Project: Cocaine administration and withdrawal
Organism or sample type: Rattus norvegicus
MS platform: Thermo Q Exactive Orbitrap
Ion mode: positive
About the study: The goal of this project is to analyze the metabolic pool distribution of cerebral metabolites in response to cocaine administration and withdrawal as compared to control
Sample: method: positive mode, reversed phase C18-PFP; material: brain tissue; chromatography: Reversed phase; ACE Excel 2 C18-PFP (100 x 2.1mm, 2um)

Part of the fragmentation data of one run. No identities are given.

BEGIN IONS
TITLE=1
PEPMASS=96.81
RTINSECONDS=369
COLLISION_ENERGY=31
55.21 60
68.86 57
79.08 100
END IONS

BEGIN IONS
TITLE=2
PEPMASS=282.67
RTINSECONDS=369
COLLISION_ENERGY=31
153.09 84
236.98 49
238.96 27
247.13 20
250.00 67
251.01 75
253.10 20
264.30 45
265.11 100
265.98 19
END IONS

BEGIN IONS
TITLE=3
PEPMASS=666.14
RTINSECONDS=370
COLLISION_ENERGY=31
589.77 35
608.98 83
619.14 38
621.39 43
633.06 100
633.97 59
638.92 42
647.21 87
648.49 37
651.29 47
END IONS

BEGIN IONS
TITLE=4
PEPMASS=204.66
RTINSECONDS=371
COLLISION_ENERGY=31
158.98 10
160.07 11
160.97 100
168.91 8
170.06 10
172.00 13
173.12 7
178.97 22
186.05 35
187.09 62
END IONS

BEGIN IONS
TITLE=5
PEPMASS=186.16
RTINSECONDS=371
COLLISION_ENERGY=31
110.03 100
123.19 24
151.11 15
153.07 27
154.08 23
155.04 14
157.12 14
167.07 92
168.16 42
169.00 99
END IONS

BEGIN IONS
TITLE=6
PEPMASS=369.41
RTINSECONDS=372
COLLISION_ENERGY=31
135.21 56
147.12 48
161.12 68
189.17 47
203.17 56
233.30 53
243.21 100
257.23 53
259.25 56
287.22 50
END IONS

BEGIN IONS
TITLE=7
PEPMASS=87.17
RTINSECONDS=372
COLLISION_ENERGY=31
55.08 100
57.22 8
69.15 53
87.19 2
END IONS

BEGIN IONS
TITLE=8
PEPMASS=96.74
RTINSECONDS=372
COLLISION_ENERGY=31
55.20 29
67.26 21
69.14 100
79.01 31
END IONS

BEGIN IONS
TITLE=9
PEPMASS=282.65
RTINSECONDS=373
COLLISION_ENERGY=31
223.02 22
236.00 26
237.00 59
239.08 32
249.97 59
250.98 68
254.00 19
255.07 21
264.07 38
265.11 100
END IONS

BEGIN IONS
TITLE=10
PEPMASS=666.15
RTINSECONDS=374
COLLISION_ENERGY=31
505.41 37
607.35 76
608.67 48
618.87 85
620.19 41
623.13 51
633.41 100
647.26 58
650.95 33
665.77 31
END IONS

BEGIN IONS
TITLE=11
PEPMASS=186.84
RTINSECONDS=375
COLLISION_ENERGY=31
123.15 12
126.14 11
141.05 19
142.99 29
155.01 86
159.07 14
168.33 39
169.06 100
170.06 10
187.03 11
END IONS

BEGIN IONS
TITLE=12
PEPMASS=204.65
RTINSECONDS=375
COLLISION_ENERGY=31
159.05 10
160.03 15
160.98 100
170.02 9
171.97 21
173.03 22
177.13 10
178.98 27
186.09 60
187.08 54
END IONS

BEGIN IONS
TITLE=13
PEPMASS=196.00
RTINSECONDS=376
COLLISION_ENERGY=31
151.06 2
154.04 2
163.93 100
178.07 3
END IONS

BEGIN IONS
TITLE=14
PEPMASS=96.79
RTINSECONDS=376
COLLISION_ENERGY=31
55.15 15
65.08 2
67.05 3
68.36 20
69.18 44
79.08 100
END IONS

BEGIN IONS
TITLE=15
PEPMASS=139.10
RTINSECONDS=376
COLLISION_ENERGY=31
107.02 63
121.05 100
125.00 11
139.07 13
END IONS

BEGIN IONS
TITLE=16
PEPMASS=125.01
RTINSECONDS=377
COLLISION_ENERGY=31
93.01 12
107.03 100
124.97 9
END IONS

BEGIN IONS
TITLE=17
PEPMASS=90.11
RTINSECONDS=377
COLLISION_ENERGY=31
57.09 3
58.13 6
61.03 17
62.01 57
72.14 100
73.20 4
END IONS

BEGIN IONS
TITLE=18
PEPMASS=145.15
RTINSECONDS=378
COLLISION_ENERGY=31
84.31 2
85.13 29
86.17 2
98.16 2
99.08 22
101.08 3
127.01 100
END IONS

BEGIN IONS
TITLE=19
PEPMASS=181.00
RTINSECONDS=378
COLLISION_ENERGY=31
132.08 2
133.12 43
134.13 68
135.13 16
148.13 5
148.99 100
152.08 7
162.07 6
163.02 8
END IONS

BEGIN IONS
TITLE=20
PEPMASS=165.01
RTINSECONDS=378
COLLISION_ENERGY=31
118.01 17
131.98 73
133.00 100
133.98 45
134.96 3
149.89 4
150.95 2
END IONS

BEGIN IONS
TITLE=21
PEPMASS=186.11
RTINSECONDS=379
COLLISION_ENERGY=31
110.09 57
126.18 14
140.17 15
143.09 12
153.21 14
153.93 100
157.05 16
167.06 67
168.19 38
169.07 40
END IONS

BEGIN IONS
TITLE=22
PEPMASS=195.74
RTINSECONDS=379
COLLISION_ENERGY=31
164.07 100
END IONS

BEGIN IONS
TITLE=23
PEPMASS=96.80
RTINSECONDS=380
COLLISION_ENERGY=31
55.11 19
67.18 6
68.03 4
69.11 60
70.09 7
79.12 100
97.08 7
END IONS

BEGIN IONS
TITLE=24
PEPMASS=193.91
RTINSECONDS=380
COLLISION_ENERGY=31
146.95 43
148.18 20
149.08 100
161.14 30
161.97 56
163.13 13
165.07 30
166.22 12
175.05 44
176.03 10
END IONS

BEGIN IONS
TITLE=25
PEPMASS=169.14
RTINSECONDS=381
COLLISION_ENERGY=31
107.21 8
109.15 4
123.15 15
132.02 6
136.94 84
140.13 5
141.10 28
150.19 16
151.08 100
152.07 5
END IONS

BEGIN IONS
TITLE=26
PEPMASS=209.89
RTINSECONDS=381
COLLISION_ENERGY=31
139.09 10
163.05 7
163.99 9
167.05 9
177.20 12
177.94 100
179.97 5
182.07 5
191.06 7
192.05 8
END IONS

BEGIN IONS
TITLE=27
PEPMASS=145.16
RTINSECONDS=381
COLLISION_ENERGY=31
85.12 18
98.10 2
99.07 27
127.04 100
END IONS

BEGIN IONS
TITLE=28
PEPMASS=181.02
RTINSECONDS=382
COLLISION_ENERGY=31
105.09 3
133.16 39
134.16 64
135.11 19
148.97 100
152.07 6
161.12 3
162.08 5
163.07 8
END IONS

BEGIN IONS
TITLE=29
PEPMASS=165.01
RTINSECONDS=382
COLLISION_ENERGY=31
118.02 8
132.00 39
133.02 100
133.96 23
149.93 2
END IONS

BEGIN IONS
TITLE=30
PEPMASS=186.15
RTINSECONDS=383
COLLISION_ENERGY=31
110.17 72
126.10 19
140.11 20
141.09 18
143.03 20
153.95 67
157.07 25
167.05 100
168.14 40
169.09 52
END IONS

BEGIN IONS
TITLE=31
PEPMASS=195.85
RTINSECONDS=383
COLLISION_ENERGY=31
163.97 100
END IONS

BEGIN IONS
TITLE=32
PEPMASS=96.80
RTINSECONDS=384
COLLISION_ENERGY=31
55.16 41
67.14 19
68.06 10
69.14 95
79.05 100
END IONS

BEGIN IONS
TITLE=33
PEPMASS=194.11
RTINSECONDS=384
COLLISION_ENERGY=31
146.95 12
148.20 5
149.02 31
150.08 4
161.87 100
165.26 5
166.19 3
175.03 9
176.07 5
179.98 5
END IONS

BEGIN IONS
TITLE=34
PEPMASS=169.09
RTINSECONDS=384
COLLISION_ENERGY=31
107.19 6
109.11 4
123.19 14
136.29 6
137.00 61
140.13 4
141.11 25
150.36 24
151.07 100
152.14 4
END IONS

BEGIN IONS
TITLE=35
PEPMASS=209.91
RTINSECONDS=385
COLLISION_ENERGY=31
139.12 4
162.98 4
163.97 6
167.09 5
177.90 100
179.96 3
182.04 3
191.05 3
192.08 3
END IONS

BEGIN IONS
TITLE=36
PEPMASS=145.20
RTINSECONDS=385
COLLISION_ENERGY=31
85.12 12
98.18 3
99.16 26
100.99 2
102.05 3
127.04 100
END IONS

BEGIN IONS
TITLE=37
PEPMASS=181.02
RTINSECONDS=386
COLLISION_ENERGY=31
132.24 3
133.17 42
134.13 73
135.11 23
148.98 100
152.05 9
153.11 3
162.02 6
163.04 9
END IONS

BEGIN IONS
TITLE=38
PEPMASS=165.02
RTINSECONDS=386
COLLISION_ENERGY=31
118.01 5
132.02 28
132.96 100
133.96 16
END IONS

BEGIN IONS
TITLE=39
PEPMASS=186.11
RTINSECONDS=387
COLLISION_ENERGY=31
110.09 68
139.11 23
141.15 17
143.07 23
154.10 29
157.14 29
167.06 100
168.24 43
169.05 65
170.08 31
END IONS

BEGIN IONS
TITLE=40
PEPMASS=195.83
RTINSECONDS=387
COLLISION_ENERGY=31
163.97 100
END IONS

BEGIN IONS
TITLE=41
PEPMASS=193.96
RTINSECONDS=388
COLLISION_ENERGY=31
146.95 15
148.10 5
149.00 42
150.02 5
161.15 8
161.97 100
165.09 9
175.05 10
176.10 6
179.84 7
END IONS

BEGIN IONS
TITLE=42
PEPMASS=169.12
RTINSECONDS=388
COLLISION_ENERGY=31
107.07 8
109.11 3
123.13 14
136.11 4
136.99 38
140.15 4
141.08 25
150.34 19
151.10 100
152.13 4
END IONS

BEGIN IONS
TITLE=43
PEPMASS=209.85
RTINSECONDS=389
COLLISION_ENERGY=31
139.16 4
163.03 7
163.98 6
167.08 4
177.88 100
179.94 2
181.95 3
191.11 3
192.03 3
END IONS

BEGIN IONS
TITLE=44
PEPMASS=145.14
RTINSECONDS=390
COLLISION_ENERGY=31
85.12 11
98.33 4
99.07 29
101.00 2
102.06 3
126.11 4
127.03 100
END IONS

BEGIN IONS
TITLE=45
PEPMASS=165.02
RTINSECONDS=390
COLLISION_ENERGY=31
118.03 6
132.02 25
133.00 100
133.97 15
END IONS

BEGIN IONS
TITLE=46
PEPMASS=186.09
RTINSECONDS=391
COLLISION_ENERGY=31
110.18 59
123.17 12
139.15 15
140.11 13
143.09 13
157.11 22
167.09 100
168.21 41
169.08 65
170.02 29
END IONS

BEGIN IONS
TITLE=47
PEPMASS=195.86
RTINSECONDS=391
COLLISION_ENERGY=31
163.98 100
END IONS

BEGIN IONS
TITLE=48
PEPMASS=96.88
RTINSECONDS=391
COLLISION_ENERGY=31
55.15 13
67.13 7
69.13 67
79.14 100
97.16 9
END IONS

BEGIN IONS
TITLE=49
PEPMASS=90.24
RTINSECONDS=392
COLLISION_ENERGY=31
58.19 2
60.93 2
62.06 58
72.17 100
73.08 10
90.23 2
END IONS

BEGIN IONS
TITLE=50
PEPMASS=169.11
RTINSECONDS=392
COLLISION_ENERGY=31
107.14 7
109.13 4
123.14 13
136.97 32
140.09 3
141.13 23
149.12 2
150.24 14
151.09 100
152.18 3
END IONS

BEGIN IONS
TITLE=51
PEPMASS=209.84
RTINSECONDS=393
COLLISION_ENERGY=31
139.06 4
163.06 8
164.01 6
167.10 4
177.88 100
180.03 2
191.05 3
192.07 2
END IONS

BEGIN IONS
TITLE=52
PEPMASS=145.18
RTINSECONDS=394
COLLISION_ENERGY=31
85.14 13
98.17 2
99.08 28
102.07 3
127.03 100
END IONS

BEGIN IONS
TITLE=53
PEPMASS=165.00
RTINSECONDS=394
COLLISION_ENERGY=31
118.01 4
132.00 19
133.01 100
133.96 11
END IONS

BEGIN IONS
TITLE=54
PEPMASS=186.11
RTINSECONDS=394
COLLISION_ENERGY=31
110.10 66
123.08 16
139.13 19
140.10 15
143.06 14
157.06 29
167.08 100
168.15 45
169.07 84
170.02 46
END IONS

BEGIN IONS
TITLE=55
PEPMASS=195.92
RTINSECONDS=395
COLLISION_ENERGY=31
164.07 100
END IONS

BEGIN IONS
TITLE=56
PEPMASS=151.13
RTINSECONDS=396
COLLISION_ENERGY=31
93.11 8
107.08 100
109.04 20
121.12 3
122.06 8
123.16 33
131.22 3
132.10 19
133.03 48
134.13 3
END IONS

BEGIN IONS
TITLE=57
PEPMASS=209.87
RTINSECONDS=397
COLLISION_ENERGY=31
139.12 3
163.09 7
164.01 7
167.09 3
177.97 100
191.08 2
192.09 2
195.63 2
END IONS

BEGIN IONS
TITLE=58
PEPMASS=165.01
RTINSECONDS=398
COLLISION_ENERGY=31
117.98 6
132.01 23
132.99 100
133.96 13
END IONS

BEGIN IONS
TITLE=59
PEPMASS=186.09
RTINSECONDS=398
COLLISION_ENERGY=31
110.10 58
123.19 23
139.14 20
140.14 14
151.15 12
157.09 21
167.05 100
168.23 52
169.00 100
170.06 47
END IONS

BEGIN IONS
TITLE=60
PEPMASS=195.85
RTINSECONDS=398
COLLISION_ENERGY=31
163.96 100
END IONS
